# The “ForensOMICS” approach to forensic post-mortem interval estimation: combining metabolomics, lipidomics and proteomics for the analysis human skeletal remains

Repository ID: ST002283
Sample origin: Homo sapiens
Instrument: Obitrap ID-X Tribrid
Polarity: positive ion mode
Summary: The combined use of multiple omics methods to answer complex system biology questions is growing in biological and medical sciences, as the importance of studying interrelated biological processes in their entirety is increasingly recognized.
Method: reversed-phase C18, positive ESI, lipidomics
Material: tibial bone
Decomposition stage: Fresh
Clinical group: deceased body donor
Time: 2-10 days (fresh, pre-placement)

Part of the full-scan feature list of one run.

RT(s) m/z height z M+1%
371 996.772 4.1e6 1 64
371 658.512 4.1e6 - -
371 637.470 4.0e6 1 35
371 702.538 3.7e6 1 33
371 769.549 3.6e6 2 70
377 824.662 9.4e6 1 48
377 656.584 6.2e6 1 42
377 852.692 3.7e6 1 51
380 654.569 1.2e7 1 42
382 682.600 6.1e6 - -
383 814.642 5.0e6 1 60
383 706.540 4.0e6 1 38
385 703.577 4.2e8 1 43
386 725.559 9.3e6 1 45
390 732.555 1.2e7 1 41
390 680.584 5.6e6 1 47
390 782.571 4.1e6 1 50
390 652.553 3.7e6 1 43
392 798.646 1.2e7 1 48
392 796.631 6.6e6 - -
393 729.593 9.5e6 1 43
394 824.662 1.5e7 1 49
394 852.693 5.9e6 1 59
399 850.678 4.8e6 1 60
401 758.572 4.0e7 1 47
405 960.752 7.0e6 1 60
405 982.792 5.3e6 1 56
405 970.756 4.4e6 - -
406 510.490 3.7e6 1 37
409 705.593 4.1e7 1 46
411 826.677 6.6e6 1 53
414 536.506 4.5e6 1 37
417 717.593 1.8e7 1 46
426 808.668 5.3e6 1 55
428 936.751 2.0e7 1 55
428 980.777 8.3e6 - -
428 952.746 7.8e6 1 62
428 994.756 3.8e6 - -
428 969.741 3.7e6 - -
429 908.720 1.2e7 1 62
429 978.762 7.2e6 1 66
429 954.761 6.8e6 - -
429 956.776 4.0e6 1 53
429 996.772 3.7e6 1 58
430 981.781 4.7e6 - -
432 934.736 1.5e7 1 60
433 628.553 6.4e6 1 43
433 656.584 4.8e6 1 45
439 682.600 7.6e6 1 48
439 654.569 7.4e6 1 43
439 744.592 4.6e6 1 45
441 734.572 7.8e7 1 45
441 988.783 6.4e6 1 61
441 798.647 6.3e6 1 56
446 960.752 1.2e7 1 59
446 731.608 8.0e7 1 49
446 760.587 1.2e8 1 47
447 810.603 4.2e6 1 57
452 757.624 7.1e6 1 48
455 972.785 5.9e6 1 60
455 890.709 3.7e6 - -
456 945.759 6.7e6 - -
456 967.801 5.5e6 1 51
458 786.603 2.6e7 1 50
458 944.756 1.0e7 - -
458 916.725 5.3e6 - -
458 726.590 4.6e6 1 52
459 796.631 4.8e6 1 56
461 940.779 4.7e6 - -
464 910.736 9.9e6 - -
465 520.511 4.4e7 1 38
466 538.521 5.9e7 1 38
466 733.624 8.5e6 1 44
466 911.739 6.1e6 - -
466 726.590 6.1e6 1 53
469 868.724 3.9e6 1 61
469 608.527 4.7e6 1 42
470 822.647 5.0e6 1 54
473 752.606 9.8e6 1 45
473 966.796 9.4e6 - -
473 1024.841 3.7e6 1 53
473 936.752 3.9e7 1 63
474 941.708 4.4e6 1 48
475 708.513 1.6e8 1 48
475 810.647 6.2e6 1 48
475 736.545 6.2e6 1 52
475 659.484 5.5e6 2 63
475 482.407 5.4e6 - -
475 526.433 5.2e6 - -
475 703.510 5.0e6 2 85
475 570.459 5.0e6 - -
475 747.536 4.5e6 2 73
476 663.456 2.4e8 1 47
476 720.592 6.2e6 1 38
477 680.482 1.7e8 1 47
478 634.542 5.5e6 1 39
480 746.608 8.8e6 1 42
480 967.723 5.7e6 - -
480 778.621 4.0e6 - -
480 962.768 6.4e7 1 63
481 990.798 2.1e7 1 59
481 698.559 4.7e6 1 50
481 762.626 3.8e6 - -
483 798.647 6.8e6 1 49
483 540.537 4.0e6 1 37
485 724.574 4.4e6 - -
490 946.772 4.5e7 1 64
490 918.741 2.1e7 1 59
490 912.751 1.7e7 1 61
490 974.803 1.5e7 1 61
490 972.787 1.1e7 1 54
490 892.725 8.2e6 1 71
490 877.731 4.7e6 - -
490 968.735 4.2e6 - -
491 750.590 3.9e6 - -
493 762.603 1.0e7 1 43
493 768.636 3.8e6 - -
495 550.630 6.4e6 1 37
495 794.652 6.6e6 1 53
495 851.715 4.3e6 - -
495 752.605 4.3e6 - -
496 788.618 2.0e7 1 51
496 792.637 4.4e6 1 57
498 759.640 2.6e7 1 54
499 944.757 2.0e7 1 61
500 890.709 5.1e6 1 62
500 818.652 4.0e6 1 63
500 811.671 4.0e7 1 52
500 917.728 3.9e6 - -
501 728.605 4.8e6 1 46
501 943.728 3.8e6 - -
503 938.767 4.5e7 1 60
503 740.606 6.4e6 1 54
503 785.655 2.1e7 1 50
503 825.666 6.8e6 - -
503 969.740 6.0e6 1 70
503 836.662 5.4e6 - -
503 820.668 4.5e6 - -
504 964.783 5.2e7 1 65
504 992.814 1.5e7 1 63
504 766.621 7.6e6 1 42
505 928.761 5.4e6 - -
506 916.725 5.9e6 - -
507 942.740 5.5e6 - -
509 742.621 4.0e6 1 50
510 728.605 9.3e6 1 52
510 948.787 3.9e7 1 66
510 922.771 3.9e7 1 57
510 976.818 1.1e7 1 63
510 953.745 4.0e6 - -
511 726.626 7.4e6 1 56
511 768.636 5.8e6 1 50
511 754.621 4.0e7 1 53
511 824.663 1.3e7 - -
511 764.642 1.3e7 1 54
511 954.760 6.3e6 1 69
511 809.700 5.8e6 1 53
511 781.671 5.6e6 - -
512 792.637 4.9e6 1 57
513 752.642 1.0e7 1 41
513 850.678 8.4e6 1 58
513 611.546 5.2e6 1 22
514 780.637 4.8e7 1 51
514 808.667 1.1e7 1 44
514 853.730 6.7e6 1 52
514 790.658 6.4e6 1 58
515 610.542 1.1e7 - -
515 548.542 4.3e6 1 51
516 636.558 2.7e7 1 48
516 566.552 7.7e6 1 41
516 879.747 7.5e6 - -
516 826.678 6.3e6 1 55
516 920.756 3.2e7 - -
516 980.777 4.1e6 1 57
517 799.671 7.3e6 - -
518 852.692 3.8e6 - -
518 870.737 3.7e6 1 62
519 838.678 1.6e7 1 54
521 773.655 6.6e6 1 46
521 806.652 2.3e7 1 51
521 896.755 2.0e7 1 56
521 968.812 1.4e7 1 56
521 864.694 1.1e7 1 50
521 866.708 5.2e6 - -
521 834.684 5.0e6 1 43
521 934.735 4.0e6 1 74
522 940.783 4.4e7 1 58
522 921.760 1.9e7 - -
522 764.642 1.4e7 1 50
522 894.740 1.1e7 1 81
522 809.700 5.8e6 1 47
522 910.734 5.2e6 1 81
522 869.725 4.0e6 - -
522 936.751 1.3e7 1 58
524 790.657 9.6e6 - -
526 726.590 1.0e7 1 50
526 796.668 1.3e7 1 56
526 960.751 4.0e6 1 64
527 994.829 4.1e6 - -
528 752.606 1.1e7 1 46
